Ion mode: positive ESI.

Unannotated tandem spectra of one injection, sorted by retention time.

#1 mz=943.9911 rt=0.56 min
943.9946 100
899.9396 12
398.9440 11
215.9592 10
469.9545 10
563.5236 10
236.9497 10
489.7682 10
402.8260 9
413.0086 9
745.6446 9
754.8632 9
248.9940 8
454.9498 8
791.3999 8
793.5714 7
656.7595 6
483.5216 6
805.6443 6
381.7458 5
707.7047 5

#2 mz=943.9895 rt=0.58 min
943.9979 100
772.6226 12
584.3752 11
724.9205 10
768.4300 8
695.6299 8
436.8960 7
329.1303 7
908.3834 7
592.8696 7
502.7795 6
802.7167 5
600.8356 4

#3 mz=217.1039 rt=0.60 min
217.1045 100
150.9706 20
105.0358 14
195.0376 13
158.0151 12
191.9961 11
169.9841 7
173.9840 7
177.0231 7
131.9692 7
142.0997 5

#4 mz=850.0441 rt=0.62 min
808.0015 100
245.9446 23
809.0140 19
319.9314 18
563.9653 12
234.9610 11
227.9351 10
675.9870 9
339.9343 9
246.9177 9
217.9520 7
322.9279 7
208.9684 7
247.9253 7
655.9761 7
543.9823 6
850.0368 6
349.9750 6
460.9944 6
807.9275 6
809.9647 6
212.9153 5

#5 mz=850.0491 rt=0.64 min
808.0046 100
809.0116 35
675.9787 15
694.0023 11
850.0397 10
359.9499 9
182.9675 8
523.9711 8
789.2112 8
368.9724 7
543.9626 7
131.9606 7
431.9575 7
695.9732 7
199.9524 6
762.9800 6
317.9386 6
452.9506 6
656.6503 6
243.9405 6
451.9515 6
563.9498 6

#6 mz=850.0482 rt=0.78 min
808.0015 100
850.0541 18
809.0073 13
675.9469 9
675.9780 9
809.9973 8
182.9676 7
248.9175 7
410.3660 5
307.9417 5
655.9836 5
681.8829 5
243.9386 5
368.9796 5
359.9399 4
360.0031 4
431.9476 4
569.8992 4
592.0445 4
508.8959 4
245.9027 4
553.0007 3

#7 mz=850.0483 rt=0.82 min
808.0010 100
245.9336 22
809.0082 15
243.9424 15
675.9707 12
164.9603 12
523.9565 9
563.9690 9
693.9380 9
246.9174 8
228.9137 8
315.9410 7
227.9285 7
295.9370 7
379.0069 6
212.9132 6
267.9011 6
299.0130 6
339.9382 6
548.9609 6
563.9960 6
613.7421 6

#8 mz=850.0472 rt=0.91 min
808.0031 100
809.0026 26
675.9891 15
246.9196 9
299.9250 8
693.9921 7
272.0588 7
695.9897 6
807.6555 6
808.1064 6
259.9318 6
563.9608 5
583.9589 5
703.5482 5
850.0443 5
451.9537 5
591.3521 5
247.9349 5
718.6443 5
235.9712 5
469.9741 5
172.0008 4

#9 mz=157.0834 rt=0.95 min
157.0817 100
98.9772 12
106.9852 11
132.9572 10
135.9465 10
129.9927 9
116.9883 8
150.9700 8

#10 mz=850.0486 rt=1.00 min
807.9947 100
543.9642 28
808.9866 20
245.9391 19
675.9764 12
155.9837 12
246.9172 11
655.9883 11
359.9370 9
561.9700 9
243.9392 9
228.8837 8
808.8863 8
250.9034 8
266.9284 8
299.9314 8
309.9439 8
244.9163 7
227.9313 7
339.9387 7
237.9438 7
321.9292 7

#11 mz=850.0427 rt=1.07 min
807.9995 100
808.9977 25
850.0530 15
246.9246 14
243.9368 10
245.9423 10
675.9704 9
655.9731 9
297.9429 7
247.9176 5
227.9264 4
268.9284 4
694.9968 4
176.9758 4
225.9268 4
268.0112 4
583.9737 4
550.8480 4
656.9609 4
80.9503 4
153.0551 4
359.9934 4

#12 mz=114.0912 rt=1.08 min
114.0925 100
97.0631 13

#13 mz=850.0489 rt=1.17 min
808.0007 100
809.0091 24
245.9394 13
675.9888 11
808.0984 10
850.0540 8
246.9189 6
451.9434 6
655.9671 6
246.9405 5
563.9882 5
228.9121 4
333.9875 4
693.9890 4
292.9254 4
183.9529 4
299.9242 4
809.1290 4
212.9107 4
235.0006 4
243.9391 4
248.9201 4

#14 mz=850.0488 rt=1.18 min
808.0019 100
809.0083 37
246.9205 21
245.9381 15
850.0452 13
808.0911 12
411.9503 12
175.9856 11
320.9167 11
318.9268 10
807.9006 10
243.9397 9
248.9177 8
340.9224 8
251.9900 8
341.9641 8
153.9751 7
256.9617 7
807.8003 7
80.9491 7
299.9986 7
694.0128 7

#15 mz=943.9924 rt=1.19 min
943.9923 100
941.0425 13
316.8746 12
676.6757 12
168.0369 11
374.6806 10
587.8345 10
316.8415 9
133.0380 9
526.7769 8
641.8071 8
712.6493 8
497.8900 7
485.9975 6
659.7421 5
941.4874 5

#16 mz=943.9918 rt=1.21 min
943.9979 100
432.4759 12
553.0295 8
340.8225 8
356.8500 8
377.8607 7
572.6351 7
417.8714 5
485.0315 5
738.9578 5
942.2620 5
438.6748 4
692.9529 4

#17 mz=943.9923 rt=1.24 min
943.9960 100
508.8687 12
841.6516 12
779.2242 11
406.9060 10
685.0098 10
907.6622 10
406.6735 9
663.8395 9
564.7559 8
514.8129 7
426.0102 7
488.8868 7
516.7369 7
366.8217 7
682.7687 7
877.6289 6
410.6826 6
677.9752 5
834.7071 5
926.4216 5

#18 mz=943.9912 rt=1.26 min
943.9839 100
450.8900 14
203.0569 12
558.6769 12
600.6055 12
545.9683 11
782.6845 11
267.1584 9
707.7864 8
757.7689 8
686.9224 7
276.9602 6
866.5267 6
867.8939 6
610.6953 5

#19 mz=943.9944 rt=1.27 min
943.9885 100
942.0131 12
428.8796 12
391.8675 11
941.0087 10
145.0842 8
229.9249 8
766.9994 8
499.0333 7
567.9501 7
785.9712 7
674.5529 6
412.7846 6
468.7074 4

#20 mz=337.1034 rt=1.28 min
337.1043 100
308.8564 7
125.0951 5
177.0822 5
205.0162 5
332.2227 5
275.1541 4
335.0745 4
237.1403 4
311.8210 3
254.0480 3
316.0990 3
149.0350 3
167.9121 3
333.7515 3
155.0259 2

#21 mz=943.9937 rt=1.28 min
943.9911 100
498.4995 10
678.9785 6
275.0574 6
941.9827 5
624.8820 5
941.1845 5
681.7656 4
755.7639 4
878.7730 4
892.8394 4
909.6373 4
782.7413 4
287.9357 4
482.9532 3

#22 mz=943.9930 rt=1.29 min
943.9964 100
469.6772 12
600.6628 11
321.9291 10
488.7054 10
498.4990 9
839.1620 9
241.9441 8
846.9238 8
237.1098 7
584.5592 6
831.0912 6
668.6348 4
444.9064 4

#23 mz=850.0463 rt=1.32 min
808.0021 100
809.0023 21
655.9855 15
543.9691 14
245.9337 14
317.9386 10
299.9236 9
583.9730 9
167.9465 8
676.9904 7
319.9358 7
471.9773 7
807.8421 6
291.9318 6
355.0146 6
451.9512 6
694.0248 6
164.9563 6
176.9982 6
287.9939 6
340.9334 6
149.9758 5

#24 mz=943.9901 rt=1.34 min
943.9988 100
941.0045 8
431.9545 7
472.2330 6
169.0465 6
433.9064 5
509.9048 5
368.8806 5
679.5137 4
435.9891 4
642.8391 4
764.8877 4
940.6423 4
656.9613 4
295.1237 4
370.9771 4
383.9177 4
452.8698 4
553.1556 4
475.9649 4
582.0527 4
714.8703 4

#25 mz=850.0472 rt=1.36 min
808.0005 100
808.9886 39
655.9821 32
675.9766 29
563.9714 28
212.9177 21
344.9294 16
460.9887 14
299.9314 14
266.9256 14
245.9351 13
604.0238 12
185.9545 12
451.9516 10
497.9952 10
274.9726 10
360.9493 10
541.0069 10
279.9183 9
243.9389 9
297.9335 9
581.8366 8

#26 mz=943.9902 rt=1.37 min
943.9905 100
331.0117 8
576.6770 6
894.7177 6
298.8863 5
586.7258 5
645.8987 5
677.9700 5
366.7945 5
560.5982 5
408.9667 5
772.9020 4
488.8010 4
728.9453 4
545.9134 3

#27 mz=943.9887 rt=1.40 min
943.9940 100
95.0116 14
780.7043 12
776.0226 11
198.0104 10
651.2202 10
645.0880 9
401.7395 8
657.9639 8
768.9919 8
412.9689 7
468.6751 7
506.7637 7
633.6198 7
863.9400 7
575.1287 7

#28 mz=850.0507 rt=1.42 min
807.9991 100
266.9303 18
246.9185 17
808.9901 15
175.9975 14
460.9927 13
695.9828 12
245.9352 10
289.9395 9
319.9445 9
302.9886 9
117.9870 9
210.9585 9
237.9661 9
248.9224 9
460.9225 9
247.9330 8
315.9474 8
736.6484 8
247.9070 8
212.9202 7
472.8142 7

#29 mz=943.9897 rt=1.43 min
943.9948 100
548.4205 12
282.8299 10
400.4037 10
622.7823 10
690.9079 9
818.7407 9
215.0485 9
565.9473 9
587.6801 9
696.6710 8
713.8602 8
746.7623 8
498.4860 7
580.2468 7
785.7098 7
730.7531 6
594.8021 5
764.8054 5

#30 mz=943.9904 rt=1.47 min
943.9944 100
243.9339 11
388.8702 9
397.9417 8
180.0958 8
830.2512 8
269.8945 7
446.9348 7
724.4487 7
467.9052 6
688.0174 6
805.9119 6
701.8177 6
922.3482 6
940.9848 6
667.8192 5
569.7276 5
736.6940 5
247.9322 4
854.7094 4
858.0089 4

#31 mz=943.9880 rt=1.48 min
214.9120 100
711.9831 82
343.9703 79
642.8256 79
201.8495 71
412.9830 68
585.9286 68
633.7126 68
375.4216 65
900.4245 59
940.9595 56
608.8511 53
808.8933 53
826.6086 53
536.0363 50
191.8715 47
281.1390 47
907.8148 47
473.9594 41
439.3275 38
443.2694 38
443.4723 35

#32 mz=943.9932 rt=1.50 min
944.0034 100
567.2828 11
604.8727 9
621.8065 9
536.7675 8
339.9471 7
659.2126 6
511.8906 6
940.9903 6
406.8974 5
435.1672 5
473.8231 5
572.9128 5
822.7340 5
669.0303 5
564.7692 4
941.0659 4
848.3323 4
450.6885 4

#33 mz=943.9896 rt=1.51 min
943.9965 100
398.8195 13
83.0212 12
400.8762 10
453.0286 10
734.5948 9
701.9869 9
737.6010 8
786.2961 8
720.9106 7
779.8121 7
514.1904 6
567.7690 6
404.4084 5

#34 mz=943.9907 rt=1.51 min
943.9841 100
665.8422 6
313.0378 6
456.3299 5
433.0458 5
505.9912 5
677.9598 5
758.1172 5
230.0459 4
717.0148 4
211.9791 4
300.0723 4
722.8158 4
249.1117 4
672.8923 4
253.9710 4
431.9688 4
498.4818 4
706.6188 4
770.7048 4
476.7401 3
434.6735 2

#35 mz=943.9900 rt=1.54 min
943.9897 100
193.1353 11
452.9424 8
496.9283 8
532.9199 8
848.7465 8
903.0073 7
360.3531 7
686.8190 7
782.5723 7
903.7854 7
401.8735 7
771.9863 6
506.0562 6
242.8807 6
566.0640 6
525.1492 5
706.8488 5
729.0272 5
769.9615 5

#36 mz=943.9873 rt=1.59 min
943.9932 100
629.8888 14
247.9297 11
678.6515 11
395.9130 10
412.8509 10
918.6763 10
933.4374 10
643.5914 8
360.8827 8
545.9575 8
462.7423 7
502.8681 7
829.8723 7
406.8698 7
494.8197 7
789.8304 7
508.8564 6
608.7301 6
754.5433 6
902.0028 5

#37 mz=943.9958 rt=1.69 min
943.9908 100
246.9197 11
755.8480 11
652.6210 10
481.5381 10
589.7974 9
941.4240 8
237.9823 8
746.5598 8
666.8226 7
787.9915 7
742.7282 6
806.9802 5

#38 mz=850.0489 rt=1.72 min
807.9991 100
809.0221 18
850.0464 17
245.9337 15
212.9155 13
675.9944 12
246.9209 10
339.9419 10
319.9325 10
655.9813 9
227.9273 9
181.9657 8
695.9808 8
247.9122 8
693.9873 8
561.9833 8
299.9317 8
247.9373 7
635.9586 7
337.0863 7
343.9821 7
188.9619 7

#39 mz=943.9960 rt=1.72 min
943.9893 100
699.8146 13
831.8321 12
406.7827 11
700.8671 11
625.9323 10
930.2033 10
580.7804 9
771.8672 9
862.6273 9
718.6192 9
171.9952 8
337.0126 7
875.6605 7
941.4972 7
741.6232 6
441.9075 5

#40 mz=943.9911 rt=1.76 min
943.9969 100
752.3070 9
398.9953 8
664.8113 8
139.0527 8
668.7857 8
670.7995 7
753.9197 7
792.4732 7
420.9416 6
731.8596 6
544.8530 6
566.8741 6
762.7771 6
481.9494 6
751.9590 5
778.8076 5
850.6657 5
349.1679 4
940.8767 4
810.6978 4
479.9330 4

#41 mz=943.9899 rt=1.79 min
943.9990 100
80.9443 9
608.7762 7
433.9585 7
680.9343 7
810.1315 7
597.1005 6
828.8229 6
265.9428 6
321.1200 5
362.9172 5
250.8969 5
486.0357 5
760.6187 4
360.8831 4
437.4426 4
337.8551 4
379.9792 4
556.8484 4
596.7969 3
404.8355 3

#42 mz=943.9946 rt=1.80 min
943.9921 100
725.2998 13
529.1083 13
714.9371 13
584.9812 11
398.3860 10
475.7067 10
755.1829 10
677.9696 9
545.9617 9
538.7117 8
483.0180 8
736.7827 7
842.9705 7
421.9113 6
614.9395 6
443.7923 6
769.1389 6
942.2567 6

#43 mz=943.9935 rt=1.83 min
943.9954 100
498.4712 12
517.2709 10
688.4999 10
754.9307 8
676.6313 8
752.6878 8
942.2401 8
616.5612 6
494.6627 6
667.7924 5
321.9226 5
935.5524 5

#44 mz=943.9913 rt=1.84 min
943.9989 100
600.7840 12
720.4710 12
652.0226 10
465.9443 9
890.4242 9
423.0079 8
530.8159 8
349.7458 8
932.4980 7
560.8228 5
722.7986 5

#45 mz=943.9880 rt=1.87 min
943.9910 100
419.9168 14
265.0581 13
330.7276 10
451.9610 10
562.7622 10
173.9871 9
451.4957 9
245.9303 8
168.0420 8
203.0511 8
365.3769 8
268.0626 8
470.7228 8
426.9713 7
538.6367 7
942.0536 7
614.6769 7
709.7689 7
155.9854 6
391.9253 6
579.8345 6

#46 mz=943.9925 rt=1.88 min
944.0007 100
462.4873 22
741.6730 14
941.4698 13
534.7968 12
906.3052 12
431.9509 11
337.1132 10
408.9650 10
564.9974 10
644.0225 9
722.0956 8
708.6573 7
654.6295 7
732.6800 6
695.9411 6
807.9669 6
845.2548 5

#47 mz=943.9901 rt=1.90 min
943.9938 100
188.9133 12
371.9234 11
657.9687 9
662.6749 7
761.0463 7
858.7352 7
446.7866 7
320.9566 6
617.2488 6
640.6907 6
430.9091 5
688.8868 5
745.7277 5
713.6533 4
925.3432 4

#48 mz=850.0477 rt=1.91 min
807.9971 100
246.9211 18
809.0140 16
245.9387 14
696.0000 14
583.9650 11
243.9347 9
451.9582 8
816.7965 8
249.0022 8
675.9767 8
680.8059 7
810.0270 6
850.0507 6
655.9926 6
673.7200 6
244.9287 6
357.9524 6
448.9483 5
207.9206 5
486.7116 5
788.6451 5

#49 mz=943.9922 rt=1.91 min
943.9902 100
209.0858 15
405.8698 10
416.8413 9
251.8578 9
716.2307 9
102.1281 9
650.5847 9
731.7899 9
628.6904 7
234.9142 6
731.9903 6
789.9877 6
767.9852 5
532.6160 5
866.8378 5
561.7437 5
655.9846 5

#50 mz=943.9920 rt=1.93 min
943.9928 100
498.4944 11
366.9587 11
479.9123 11
453.0248 11
408.8566 10
354.8294 9
288.9348 9
901.9893 9
553.7482 8
534.6399 7
651.6378 7
941.4791 7
689.7066 7
814.7119 5
940.0178 4

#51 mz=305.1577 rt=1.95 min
305.1580 100
263.8542 8
276.9163 6
150.1440 5
227.1046 5
285.2761 4

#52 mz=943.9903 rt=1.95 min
943.9883 100
901.9967 16
247.8973 10
451.4874 10
286.8190 10
507.9067 9
402.7708 8
562.8556 8
940.9847 8
429.0413 8
889.7631 8
682.8143 7
786.1429 7
95.0021 6
210.9158 6
907.9130 6
791.7187 5

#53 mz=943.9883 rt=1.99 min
943.9941 100
764.5129 10
940.9797 7
722.7870 7
822.6557 6
449.9985 6
565.9647 6
706.8528 6
781.6158 6
886.4469 6
408.7328 5
504.3046 5
618.7305 5
669.7770 5
500.2703 5
701.6269 5
428.8593 4

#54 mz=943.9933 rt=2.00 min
943.9930 100
451.9675 13
321.2014 11
404.4903 10
297.8667 8
506.7780 8
764.1168 8
827.8910 8
402.8868 7
435.2517 7
520.7349 7
339.9956 6
197.1141 6
915.3760 6
158.8698 5
729.8412 5
937.5556 4

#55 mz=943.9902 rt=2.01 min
943.9841 100
132.9864 13
320.1836 8
810.4860 8
768.6057 8
224.1297 7
143.9991 6
925.0927 6
682.7489 6
480.8999 5
498.9127 5
698.6888 5
610.1289 4

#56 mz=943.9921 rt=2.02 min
943.9923 100
922.0134 14
412.9022 13
283.8273 12
635.7586 11
934.5842 9
428.8430 9
530.9689 8
746.7280 8
922.0719 8
724.2111 7
247.9322 7
774.4154 7
526.7533 6
547.9785 6
815.0032 6
572.7563 5
941.8286 5
301.9764 5
651.2723 5
836.7941 5
929.2209 5

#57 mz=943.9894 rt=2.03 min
943.9783 100
545.9539 16
237.1178 13
940.9884 12
451.9716 12
500.7529 12
498.4998 10
801.4318 10
700.6985 8
496.8746 7
667.1487 6

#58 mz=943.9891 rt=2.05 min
943.9940 100
468.9037 6
212.8981 6
245.9019 6
435.1381 6
394.1490 5
806.7632 5
921.9894 5
941.2046 5
366.8584 5
487.8257 5
583.0411 5
284.9991 4
394.8846 4
909.6683 4
616.9609 4
703.6990 4
749.6797 4
921.9036 4
924.3856 4
486.8081 4
714.9111 4

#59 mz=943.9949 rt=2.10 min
943.9940 100
249.0378 14
446.0211 11
788.8065 10
922.0007 9
482.8482 8
645.4558 8
940.9631 8
300.8333 7
568.0296 7
778.5419 7
462.0393 6
786.7033 6
760.4385 6
515.1028 5

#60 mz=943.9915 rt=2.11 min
943.9904 100
585.9944 10
208.0565 9
498.4892 9
940.9839 9
820.7536 8
901.9957 8
504.6703 8
695.2440 6
927.8559 6
690.7769 5
563.6895 5
410.8842 5
543.0555 5
580.7646 5
636.2971 4
656.9699 4
714.5510 4
715.8356 4
772.7677 4
837.5325 4

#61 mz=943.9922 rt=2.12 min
944.0018 100
524.9403 13
828.4417 11
722.8728 9
740.5742 8
399.8529 7
543.9768 7
241.9096 7
554.1883 7
266.9185 7
318.0340 7
507.4971 7
134.9225 7
435.1042 6
905.4250 6
168.0376 5
940.9567 5
258.9813 5
830.7073 5
539.1708 4
573.6230 4
606.8892 4

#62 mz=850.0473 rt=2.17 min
808.0026 100
809.0034 26
675.9740 19
676.9804 10
253.1379 7
610.0292 7
229.9263 7
299.0833 7
389.9421 7
227.9232 7
349.9353 7
807.5168 7
226.9747 6
234.9638 6
162.9597 6
299.9523 6
342.9124 6
523.9637 6
656.4935 6
696.0551 6
246.9111 5
337.9421 5

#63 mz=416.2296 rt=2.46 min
202.1076 100
416.2310 80
145.0500 36
123.1165 28
216.1257 25
133.0885 23
99.0422 22
159.0640 22
217.1276 11
158.9562 10
396.1288 10
102.0876 10
115.0364 10
298.2101 9
321.1174 9
285.0646 9
285.0899 9
146.0531 8
413.2293 8
196.9248 7
273.1326 7
298.2426 7
